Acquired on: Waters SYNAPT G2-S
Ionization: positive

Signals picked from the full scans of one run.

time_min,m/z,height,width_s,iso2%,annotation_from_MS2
4.33,129.067,2.1e4,17,-,
4.33,107.086,1.8e4,13,-,
4.33,184.057,1.6e4,20,-,
4.33,125.097,1.6e4,17,-,
4.33,193.121,1.5e4,13,-,
4.33,153.128,1.4e4,17,-,
4.33,247.133,1.4e4,20,-,
4.33,328.212,1.3e4,17,-,
4.33,391.133,1.2e4,13,-,
4.33,283.154,1.1e4,20,-,
4.33,275.128,1.0e4,13,-,
4.33,253.155,6.5e3,20,-,
4.33,267.120,6.0e3,25,-,
4.33,172.976,4.5e3,20,-,
4.33,231.138,4.3e3,13,-,
4.33,118.065,4.0e3,17,-,
4.33,315.128,3.7e3,17,-,
4.33,219.138,3.4e3,17,-,
4.33,105.070,3.3e3,17,-,
4.33,123.081,3.2e3,17,-,
4.33,223.133,2.7e3,17,-,
4.33,199.076,2.6e3,32,-,
4.33,141.019,2.6e3,20,-,
4.33,403.089,2.6e3,43,-,
4.33,165.127,2.2e3,17,-,
4.33,159.117,2.1e3,13,-,
4.33,199.022,2.1e3,20,-,
4.33,143.086,2.1e3,17,-,
4.33,409.183,2.0e3,25,-,
4.33,201.128,2.0e3,25,-,
4.33,205.122,2.0e3,20,-,
4.33,133.102,1.7e3,35,-,
4.39,429.173,4.7e4,17,-,
4.39,272.073,7.1e3,32,-,
4.39,149.133,4.1e3,23,-,
4.39,223.073,3.9e3,32,-,
4.39,249.148,3.4e3,33,-,
4.39,163.112,2.8e3,36,-,
4.39,195.138,2.7e3,17,-,
4.39,253.141,2.6e3,40,-,
4.39,177.128,2.0e3,17,-,
4.39,207.106,1.8e3,20,-,
4.47,147.117,2.1e3,28,-,
4.61,193.062,3.0e4,12,-,
4.61,293.138,2.0e4,20,-,
4.61,247.133,9.3e3,15,-,
4.61,330.227,8.1e3,15,-,
4.61,285.184,5.7e3,15,-,
4.61,286.201,5.6e3,32,-,
4.61,291.120,2.2e3,25,-,
4.61,292.075,1.8e3,28,-,
4.61,147.081,1.7e3,15,-,
4.67,333.131,2.9e3,15,-,
4.67,229.141,2.8e3,16,-,
4.72,479.118,1.0e4,20,-,C22H23O12+
4.72,328.212,4.5e3,15,-,
4.72,545.285,3.7e3,20,-,
4.72,165.091,2.5e3,28,-,
4.72,163.076,2.1e3,23,-,
4.86,330.227,2.7e4,12,-,
4.94,303.086,3.0e5,13,-,
4.94,501.100,6.9e4,21,-,
4.94,267.121,2.5e4,13,-,
4.94,325.068,1.7e4,16,-,
4.94,177.055,9.4e3,13,-,
4.94,153.019,8.7e3,24,-,
4.94,532.029,6.8e3,21,-,
4.94,461.107,6.7e3,21,-,
4.94,452.192,4.1e3,12,-,
4.94,203.108,3.5e3,48,-,
4.94,443.096,3.5e3,24,-,
4.94,179.035,3.4e3,21,-,
4.94,151.076,3.4e3,24,-,
4.94,199.022,3.2e3,13,-,
4.94,209.117,2.7e3,21,-,
4.94,341.034,2.3e3,21,-,
5.00,190.934,2.2e3,104,-,
5.07,450.176,2.3e4,12,-,C22H28NO9+
5.13,195.912,3.7e3,89,-,
5.19,149.024,3.1e3,15,-,
5.19,233.078,2.8e3,28,-,
5.27,286.202,3.8e5,16,-,
5.27,227.128,1.2e4,24,-,
5.27,137.988,4.2e3,205,-,
5.27,567.297,3.2e3,20,-,
5.27,249.110,1.8e3,16,-,
5.32,363.105,7.4e3,12,-,
5.32,497.140,5.1e3,16,-,
5.32,281.117,3.8e3,16,-,
5.32,299.128,2.1e3,16,-,
5.40,463.157,1.0e5,13,-,C21H28NaO10+
5.40,151.076,4.3e4,13,-,
5.40,247.133,1.5e4,13,-,
5.40,265.143,7.4e3,13,-,
5.40,123.081,4.4e3,24,-,
5.40,203.107,2.1e3,16,-,
5.54,267.120,1.7e3,15,-,
5.60,407.167,3.6e3,16,-,
5.65,371.167,1.0e4,28,-,
5.65,589.310,7.7e3,15,-,
5.65,369.152,4.6e3,23,-,
5.65,328.212,3.5e3,32,-,
5.65,313.164,1.9e3,28,-,
5.73,286.201,1.5e4,20,-,
5.73,303.086,7.2e3,16,-,
5.73,247.096,6.5e3,25,-,
5.73,308.185,4.9e3,16,-,
5.73,125.097,2.9e3,16,-,
5.73,311.147,1.7e3,33,-,
5.79,267.121,2.2e4,21,-,
5.79,611.322,1.3e4,13,-,
5.79,207.102,4.9e3,28,-,
5.79,411.162,4.4e3,32,-,
5.79,249.111,3.6e3,50,-,
5.79,374.253,2.3e3,23,-,
5.87,633.336,1.5e4,17,-,
5.87,479.226,1.2e4,21,-,
5.87,423.164,5.6e3,13,-,
5.87,199.148,4.1e3,21,-,
5.87,159.117,3.5e3,20,-,
5.87,267.173,2.8e3,20,-,
5.87,117.070,2.8e3,17,-,
5.87,143.086,2.8e3,21,-,
5.87,128.062,2.3e3,13,-,
5.87,141.070,1.8e3,28,-,
5.87,151.075,1.8e3,20,-,
5.87,157.101,1.8e3,21,-,
5.93,330.227,5.2e4,17,-,
5.93,469.203,1.9e4,20,-,
5.93,288.217,1.6e4,20,-,
5.93,450.175,1.0e4,32,-,
5.93,295.205,9.9e3,20,-,
5.93,451.157,5.5e3,33,-,
5.93,493.205,4.4e3,20,-,
5.93,235.169,3.4e3,17,-,
5.93,515.188,3.2e3,20,-,
5.93,509.172,3.0e3,20,-,
5.93,298.201,2.9e3,17,-,
5.93,247.133,2.8e3,17,-,
5.93,137.060,2.7e3,25,-,
5.93,201.128,2.3e3,17,-,
5.93,229.122,2.2e3,20,-,
5.93,411.199,2.1e3,29,-,
5.93,467.188,1.9e3,28,-,
5.93,507.156,1.9e3,25,-,
5.93,147.117,1.8e3,81,-,
6.01,435.198,1.4e4,15,-,
6.01,372.237,8.3e3,12,-,
6.01,165.091,5.1e3,20,-,
6.01,201.164,5.1e3,20,-,
6.01,219.175,2.4e3,15,-,
6.01,203.180,2.2e3,37,-,
6.01,435.162,2.1e3,20,-,
6.07,253.143,1.1e5,17,-,
6.07,314.222,1.0e5,20,-,
6.07,308.185,3.4e4,12,-,
6.07,123.117,2.3e4,17,-,
6.07,275.125,2.0e4,17,-,
6.07,151.112,9.1e3,20,-,
6.07,501.228,3.0e3,24,-,
6.07,385.146,3.0e3,25,-,
6.07,455.189,2.7e3,37,-,
6.13,310.201,1.3e6,24,-,C17H28NO4+
6.13,464.191,1.1e5,25,-,C23H30NO9+
6.13,145.065,7.4e4,24,-,
6.13,565.260,5.8e4,20,7,
6.13,331.227,4.8e4,29,-,C21H31O3+
6.13,251.128,3.2e4,24,-,
6.13,115.055,1.6e4,24,-,
6.13,163.076,1.5e4,20,-,
6.13,271.205,1.4e4,20,-,
6.13,463.159,1.3e4,15,-,
6.13,507.258,1.1e4,20,-,
6.13,349.236,9.5e3,17,-,
6.13,525.268,9.0e3,20,-,
6.13,273.110,8.2e3,41,-,
6.13,489.248,7.7e3,24,-,
6.13,117.070,7.4e3,15,-,
6.13,332.183,6.3e3,20,-,
6.13,486.172,6.2e3,32,-,
6.13,119.086,5.2e3,15,-,
6.13,131.086,3.8e3,32,-,
6.13,217.159,3.4e3,24,-,
6.13,317.211,3.1e3,29,-,
6.13,283.205,3.0e3,24,-,
6.13,255.211,2.4e3,20,-,
6.13,105.071,2.3e3,32,-,
6.13,161.097,1.8e3,33,-,
6.13,471.220,1.6e3,24,-,
6.21,457.204,4.6e4,13,-,
6.21,223.170,6.9e3,17,-,
6.21,297.222,4.0e3,25,-,
6.21,297.167,2.8e3,20,-,
6.27,563.245,4.9e4,13,-,C27H40NaO11+
6.27,329.211,2.5e4,17,-,
6.27,411.162,1.4e4,17,-,
6.27,477.173,1.1e4,12,14,
6.27,365.121,7.3e3,22,-,
6.27,437.179,6.9e3,32,-,
6.27,149.097,4.9e3,29,-,
6.27,165.091,4.7e3,17,-,
6.27,274.144,4.7e3,24,-,
6.27,281.135,3.9e3,32,-,
6.27,333.242,3.7e3,24,-,
6.27,235.132,3.7e3,25,-,
6.27,269.190,3.5e3,49,-,
6.27,409.146,3.2e3,32,-,
6.27,261.148,3.1e3,36,-,
6.27,299.200,2.7e3,24,-,
6.27,133.102,2.5e3,52,-,
6.27,217.032,2.5e3,20,-,
6.27,145.102,2.5e3,54,-,
6.27,195.138,2.3e3,22,-,
6.27,281.173,2.1e3,24,-,
6.27,167.107,1.8e3,62,-,
6.27,251.180,1.8e3,25,-,
6.27,315.178,1.8e3,17,-,
6.27,354.227,1.7e3,41,-,
6.35,358.259,2.5e4,17,-,
6.35,367.136,2.0e4,17,-,
6.35,412.284,1.2e4,17,-,
6.35,430.295,9.4e3,29,-,
6.35,253.195,8.0e3,32,-,
6.35,121.102,5.8e3,29,-,
6.35,505.240,4.6e3,25,-,
6.35,289.180,2.9e3,20,-,
6.35,172.976,2.7e3,41,-,
6.35,233.117,1.8e3,33,-,
6.35,232.996,1.8e3,37,-,
6.41,300.217,7.1e4,13,-,
6.41,204.087,4.6e3,20,-,
6.41,199.022,4.0e3,29,-,
6.41,389.119,3.4e3,17,-,
6.41,293.136,3.2e3,42,-,
6.41,327.144,2.9e3,20,-,
6.41,147.081,2.5e3,17,-,
6.49,336.217,2.3e4,20,-,
6.49,287.200,2.1e4,15,-,
6.49,413.178,1.8e4,15,-,
6.49,435.199,1.1e4,15,-,
6.49,453.209,9.4e3,15,-,
6.49,503.224,8.7e3,29,-,
6.49,237.185,6.9e3,20,-,
6.49,549.266,6.5e3,25,-,
6.49,291.119,5.7e3,49,-,
6.49,201.164,4.5e3,15,-,
6.49,219.175,3.1e3,15,-,
6.49,427.195,2.6e3,15,-,
6.49,395.206,2.3e3,24,-,
6.49,481.203,2.0e3,20,-,
6.55,135.117,8.6e3,17,-,
6.55,177.091,8.3e3,25,-,
6.55,529.261,6.0e3,17,-,
6.55,439.193,4.8e3,29,-,
6.55,275.164,4.2e3,20,-,
6.55,257.153,3.3e3,17,-,
6.55,453.173,3.2e3,29,-,
6.55,513.173,3.0e3,15,-,
6.55,293.173,2.9e3,20,-,
6.55,324.215,2.4e3,17,-,
6.55,135.081,2.3e3,17,-,
6.55,265.142,2.3e3,20,-,
6.55,107.086,2.3e3,57,-,
6.55,247.170,2.0e3,45,-,
6.55,296.186,1.9e3,29,-,
6.55,189.091,1.7e3,41,-,
6.55,449.178,1.6e3,41,-,
6.60,448.305,1.5e4,24,-,
6.60,353.157,4.4e3,25,-,
6.60,489.174,4.4e3,32,-,
6.60,191.107,3.4e3,42,-,
6.60,231.138,1.8e3,20,-,
6.68,314.232,2.5e5,17,-,
6.68,356.243,4.0e4,17,-,
6.68,497.178,2.2e4,20,-,
6.68,295.151,1.4e4,17,-,
6.68,476.195,8.9e3,24,-,
6.68,204.087,6.8e3,20,-,
6.68,279.158,4.8e3,17,-,
6.68,277.142,3.8e3,20,-,
6.68,259.132,2.3e3,25,-,
6.68,127.112,2.2e3,17,-,
6.68,109.102,2.1e3,50,-,
6.68,189.164,1.9e3,32,-,
6.68,301.143,1.9e3,17,-,
6.74,473.180,1.4e4,32,-,
6.74,451.193,9.1e3,17,-,
6.74,355.263,7.4e3,20,-,
6.74,213.147,4.6e3,29,-,
6.74,151.076,3.0e3,13,-,
6.74,217.159,2.6e3,22,-,
6.74,535.249,2.2e3,25,-,
6.74,373.274,2.2e3,17,-,
6.74,175.112,1.8e3,25,-,
6.74,267.122,1.7e3,29,-,
6.74,118.066,1.7e3,69,-,
6.82,359.262,3.7e4,17,-,
6.82,519.218,8.8e3,32,-,
6.82,237.149,8.2e3,17,-,
6.82,219.175,6.2e3,20,-,
6.82,435.198,5.4e3,20,-,
6.82,165.092,5.0e3,17,-,
6.82,319.190,3.8e3,20,-,
6.82,391.136,3.6e3,22,-,
6.82,321.168,2.9e3,32,-,
6.82,144.991,2.6e3,29,-,
6.82,413.265,2.2e3,105,-,
6.88,179.144,6.4e3,13,-,
6.88,161.133,5.7e3,13,-,
6.88,137.133,5.4e3,17,-,
6.88,432.310,3.7e3,15,-,
6.88,518.294,2.8e3,17,-,
6.96,414.300,2.2e4,12,-,
6.96,441.209,1.6e4,15,-,
6.96,328.248,1.3e4,15,-,
6.96,369.151,4.6e3,15,-,
6.96,651.370,3.2e3,20,-,
6.96,381.315,2.8e3,24,-,
6.96,485.233,2.5e3,24,-,
6.96,511.250,2.2e3,36,-,
6.96,265.178,2.0e3,25,-,
7.02,255.211,1.3e4,17,-,
7.02,251.128,1.0e4,12,-,
7.02,437.213,1.0e4,17,-,
7.02,479.225,9.4e3,25,-,
7.02,340.249,7.7e3,15,-,
7.02,261.110,7.1e3,25,-,
7.02,393.151,4.3e3,12,-,
7.02,273.221,3.9e3,33,-,
7.02,263.201,2.2e3,28,-,
7.02,233.155,1.7e3,33,-,
7.08,325.163,1.7e3,25,-,
7.16,250.178,2.2e3,13,-,
7.16,289.178,2.2e3,20,-,
7.22,342.264,5.9e3,16,-,
7.22,355.263,3.7e3,16,-,
7.22,366.264,2.4e3,12,-,
7.30,279.232,2.0e3,16,-,
7.35,271.188,3.4e3,12,-,
7.43,368.279,1.3e4,15,-,
7.43,416.316,8.5e3,20,-,
7.49,288.289,6.8e3,12,-,
7.49,237.148,2.4e3,20,-,
7.49,405.224,2.0e3,20,-,
7.55,449.251,4.1e3,15,-,
7.55,493.277,1.9e3,20,-,
7.63,209.117,8.5e3,24,-,
7.63,100.958,2.1e3,132,-,
7.68,350.254,3.2e3,23,-,
7.82,316.321,1.6e4,20,-,
7.90,268.264,1.6e4,31,-,
7.90,139.988,3.7e3,149,-,
7.95,285.204,1.9e3,16,-,
8.01,337.104,6.4e4,12,-,
8.01,253.141,3.2e3,23,-,
8.01,307.188,2.1e3,15,-,
8.09,115.965,1.9e3,169,-,
8.15,359.240,1.3e4,16,2,
8.23,332.331,1.7e4,16,-,
8.23,241.178,4.1e3,24,-,
8.28,315.195,2.7e3,20,-,
8.36,298.347,3.0e3,23,-,
8.42,289.154,4.2e4,20,-,
8.42,287.199,2.4e3,12,-,
8.42,235.170,2.3e3,28,-,
8.48,263.199,1.8e3,15,-,
8.56,365.136,1.2e5,13,-,
8.56,381.109,5.4e3,16,-,
8.61,335.220,4.0e3,13,-,
8.61,269.208,3.6e3,16,-,
8.61,277.180,2.0e3,21,-,
8.61,313.235,2.0e3,16,-,
8.69,335.125,2.7e4,13,-,
8.69,351.099,1.0e4,13,-,
8.69,279.193,3.3e3,20,-,
8.75,301.141,8.8e4,12,-,
8.75,149.024,2.4e3,16,-,
8.75,277.214,1.8e3,20,-,
8.89,295.187,3.4e3,12,-,
8.94,228.233,3.3e3,15,-,
8.94,283.224,2.6e3,15,-,
8.94,327.251,2.1e3,15,-,
9.02,331.224,8.4e3,13,-,
9.02,313.213,7.9e3,16,-,
9.02,375.250,7.6e3,13,-,
9.02,291.229,1.8e3,20,-,
9.08,368.424,2.4e3,12,-,
9.16,309.203,1.8e3,16,-,
9.22,297.240,3.5e4,16,-,
9.22,228.232,3.4e3,16,-,
9.30,341.266,3.9e4,15,-,
9.30,429.319,3.4e4,15,-,
9.30,385.292,3.3e4,15,-,
9.30,473.344,2.1e4,23,-,
9.30,517.370,5.1e3,15,-,
9.41,144.103,3.4e3,87,-,
9.49,311.256,5.3e4,16,-,
9.49,355.282,1.7e4,20,-,
9.49,171.150,1.8e3,195,-,
9.55,170.097,6.4e3,250,-,
